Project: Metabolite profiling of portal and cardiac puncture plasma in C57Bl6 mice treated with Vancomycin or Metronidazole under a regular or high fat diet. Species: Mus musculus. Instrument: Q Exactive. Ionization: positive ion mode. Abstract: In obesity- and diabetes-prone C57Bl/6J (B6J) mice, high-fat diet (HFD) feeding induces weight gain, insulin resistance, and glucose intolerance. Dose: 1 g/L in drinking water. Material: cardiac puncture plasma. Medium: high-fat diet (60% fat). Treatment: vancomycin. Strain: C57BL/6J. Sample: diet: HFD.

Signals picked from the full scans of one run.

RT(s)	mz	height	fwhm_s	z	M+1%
139	236.160	2.1e5	2	-	-
139	386.225	1.9e5	2	-	-
139	105.069	1.9e5	3	-	-
139	133.100	1.9e5	3	-	-
139	224.184	7.6e5	3	1	13
139	438.376	6.6e5	3	1	31
139	452.391	5.9e5	2	1	28
139	191.127	4.0e5	3	-	-
139	73.064	2.9e5	4	-	-
139	224.090	2.4e5	3	-	-
140	200.163	1.8e6	2	1	12
140	232.068	1.2e6	4	-	-
140	363.217	1.1e6	9	1	20
140	248.147	8.5e5	7	-	-
140	177.090	7.0e5	6	1	16
140	308.204	6.8e5	4	1	21
140	276.178	5.5e5	6	-	-
140	346.145	2.7e5	2	-	-
140	183.137	2.2e5	2	-	-
140	447.307	1.8e5	1	-	-
140	266.171	1.8e5	2	-	-
140	212.163	1.0e6	2	1	12
140	195.101	9.4e5	6	1	14
140	289.246	2.8e5	2	-	-
140	200.042	2.3e5	2	-	-
140	343.185	1.8e5	2	-	-
140	230.173	1.0e6	3	1	17
141	253.052	1.1e6	4	1	11
141	424.360	7.9e5	4	1	27
141	370.059	7.0e5	3	1	13
141	182.018	3.4e5	4	-	-
141	149.116	5.4e5	4	-	-
141	145.060	4.2e5	4	-	-
141	159.101	2.0e5	3	-	-
141	74.096	7.9e5	4	1	8
141	186.148	7.7e5	4	1	12
141	249.031	7.3e5	3	1	14
141	139.074	5.5e5	4	-	-
141	244.225	4.6e5	3	-	-
141	189.063	4.2e5	5	-	-
141	276.128	3.1e5	4	-	-
141	325.037	2.3e5	4	-	-
141	342.064	1.9e6	4	1	14
141	191.106	4.2e5	4	-	-
141	130.122	2.5e5	5	-	-
142	128.045	7.6e5	7	-	-
142	203.076	1.1e6	8	-	-
142	198.148	8.1e5	4	-	-
142	149.026	6.1e5	7	-	-
142	216.158	8.6e5	5	-	-
142	144.981	4.3e5	1	-	-
142	212.090	4.0e5	7	-	-
142	146.980	2.2e5	1	-	-
142	102.091	2.1e5	4	-	-
142	252.157	1.8e5	13	-	-
143	242.210	1.7e6	4	1	15
143	361.136	1.3e6	12	-	-
143	302.230	4.1e5	6	1	23
143	171.050	3.8e5	7	-	-
143	242.173	2.8e5	5	-	-
143	196.169	1.9e5	7	-	-
143	160.071	1.8e5	7	-	-
144	174.050	1.3e6	11	-	-
144	135.101	8.0e5	6	1	11
144	74.096	8.2e5	34	-	-
144	362.140	2.5e5	11	-	-
144	394.219	6.3e5	5	-	-
145	219.173	2.1e5	12	1	25
145	369.349	7.4e5	23	1	25
145	171.148	7.2e5	112	1	9
145	286.210	3.2e5	20	-	-
145	109.101	3.2e5	6	-	-
145	165.090	2.8e5	20	-	-
145	155.106	1.1e6	6	1	10
145	184.132	5.0e5	6	1	11
145	202.143	4.5e5	9	1	19
145	269.184	3.4e5	22	-	-
146	288.215	7.0e5	5	-	-
146	219.021	3.9e5	5	-	-
146	223.987	3.3e5	116	-	-
146	137.070	1.8e5	6	-	-
148	373.271	3.3e5	7	-	-
148	682.121	2.2e5	7	1	61
148	426.318	6.3e5	7	1	29
148	274.199	5.9e5	8	1	15
148	391.281	5.7e5	11	-	-
149	86.096	5.1e5	15	1	6
150	132.101	2.1e6	18	-	-
150	170.117	1.4e6	10	1	10
150	188.127	6.8e5	11	1	12
150	185.116	2.4e5	15	1	18
150	181.052	1.8e5	10	-	-
150	259.061	5.6e5	7	1	7
151	461.855	1.9e5	13	-	-
151	482.402	1.8e5	20	-	-
151	158.117	4.1e5	12	-	-
151	332.252	3.8e5	18	-	-
151	272.184	2.1e5	15	-	-
151	372.125	2.0e5	12	-	-
151	245.981	1.8e5	12	-	-
151	260.053	2.1e5	7	-	-
153	151.005	8.3e5	19	-	-
153	223.025	6.3e5	20	-	-
154	157.035	2.4e5	14	-	-
154	295.046	2.3e5	20	-	-
154	251.183	3.3e5	13	1	15
154	114.029	5.0e5	15	-	-
154	235.168	6.5e5	16	-	-
155	177.090	6.5e5	8	1	13
156	171.075	5.9e5	15	-	-
157	260.184	1.9e5	12	-	-
157	247.053	1.0e6	9	-	-
157	156.101	9.1e5	19	1	9
157	288.079	2.3e5	9	1	13
157	177.042	1.8e5	54	-	-
158	299.146	7.3e5	15	-	-
158	135.080	6.5e5	15	1	11
158	334.073	4.1e5	7	1	15
158	250.986	3.2e5	56	-	-
158	319.126	2.0e5	28	-	-
158	468.386	2.4e5	15	-	-
158	165.075	4.5e5	15	1	9
159	193.142	1.2e6	15	-	-
159	200.127	3.5e5	15	-	-
159	228.158	2.1e5	14	-	-
160	210.169	1.8e5	14	-	-
160	117.090	2.2e5	14	-	-
161	194.080	4.8e5	14	-	-
164	260.076	3.8e5	15	-	-
165	174.050	2.6e6	2	-	-
165	234.086	1.3e6	18	1	12
165	128.106	2.4e5	33	-	-
165	219.075	5.8e5	16	-	-
165	144.981	4.9e5	1	-	-
165	146.979	2.4e5	1	-	-
166	273.096	4.8e5	16	1	15
166	174.111	7.3e5	16	-	-
167	74.060	4.1e5	10	-	-
167	259.187	3.3e5	11	1	16
167	199.143	2.0e5	7	-	-
168	144.981	3.3e5	1	-	-
168	263.104	4.6e5	17	-	-
169	128.053	3.5e5	20	-	-
169	186.111	2.6e5	14	-	-
170	248.109	1.2e6	15	1	8
170	201.101	5.4e5	15	-	-
170	157.023	2.1e5	17	-	-
170	181.052	6.6e5	18	-	-
170	130.064	2.7e5	14	-	-
170	237.168	2.5e5	18	-	-
170	159.091	1.9e5	13	-	-
171	233.090	6.5e5	14	1	11
171	713.060	6.2e5	56	-	-
171	243.096	6.0e5	20	-	-
171	229.096	5.0e5	14	-	-
171	205.096	4.6e5	14	-	-
171	165.111	4.8e5	16	-	-
171	160.096	2.8e5	17	-	-
171	249.081	7.9e5	18	-	-
171	292.163	4.2e5	14	1	15
172	294.138	8.9e5	18	-	-
172	285.045	1.9e5	56	-	-
172	232.117	1.9e5	31	-	-
172	218.059	4.3e5	18	-	-
172	499.054	2.4e5	56	-	-
173	175.053	2.9e5	17	-	-
173	172.096	2.5e5	13	-	-
173	131.044	2.5e5	18	-	-
173	188.070	2.4e5	14	-	-
173	338.047	5.1e5	56	-	-
173	700.566	2.2e5	14	-	-
173	715.057	4.7e5	55	-	-
174	158.080	2.0e5	14	-	-
174	267.096	2.0e5	17	-	-
175	446.051	3.5e5	55	-	-
175	137.070	2.6e5	11	-	-
175	709.066	2.6e5	55	-	-
176	337.173	2.8e5	19	-	-
176	386.197	2.0e5	19	-	-
177	74.096	6.1e5	4	-	-
177	711.063	5.1e5	56	-	-
178	342.042	1.9e5	56	-	-
178	99.043	3.8e5	22	-	-
180	497.057	1.8e5	57	-	-
180	444.054	3.1e5	56	-	-
180	117.054	5.9e5	22	-	-
180	179.127	4.5e5	18	1	11
180	131.117	3.9e5	3	-	-
180	369.185	2.3e5	21	-	-
180	262.036	2.0e5	12	-	-
181	81.033	3.7e5	21	-	-
183	74.096	6.1e5	6	-	-
184	97.039	3.9e5	14	-	-
184	91.021	1.9e5	11	-	-
184	717.054	2.7e5	55	-	-
185	245.075	2.9e6	21	-	-
185	340.045	4.3e5	56	-	-
186	230.137	2.9e5	14	-	-
186	128.045	5.3e5	16	-	-
186	404.261	2.6e5	18	-	-
